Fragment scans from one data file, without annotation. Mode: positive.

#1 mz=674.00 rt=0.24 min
strong (>30%): 504.041
medium (5-30%): 657.093 656.093 244.019

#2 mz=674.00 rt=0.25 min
strong (>30%): 504.040
medium (5-30%): 657.061 656.093 244.018

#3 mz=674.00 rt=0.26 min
strong (>30%): 504.039
medium (5-30%): 657.059 656.090 244.018

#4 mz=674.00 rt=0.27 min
strong (>30%): 504.039
medium (5-30%): 657.058 656.089 244.018

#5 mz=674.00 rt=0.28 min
strong (>30%): 504.039
medium (5-30%): 657.058 656.091 244.018

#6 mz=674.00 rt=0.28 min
strong (>30%): 504.041
medium (5-30%): 657.062 656.096 244.019

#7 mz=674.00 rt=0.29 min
strong (>30%): 504.036
medium (5-30%): 657.059 656.094 244.018

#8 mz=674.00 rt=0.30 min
strong (>30%): 504.035
medium (5-30%): 657.060 656.094 244.017

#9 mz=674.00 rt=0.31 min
strong (>30%): 504.036
medium (5-30%): 657.060 244.018
weak (<5%): 656.093

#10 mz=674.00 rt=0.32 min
strong (>30%): 504.036
medium (5-30%): 657.091 656.092 244.018

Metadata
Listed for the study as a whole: Serratia, Stenotrophomonas, Pantoea, Xenorhabdus
Instrument: LTQ Velos
This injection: material: bacterial culture extract
Dataset: Desferrioxamine from 9 bacteria in insects that feed from cycads
Keywords: Desferrioxamines, Cycad, insect
Accession: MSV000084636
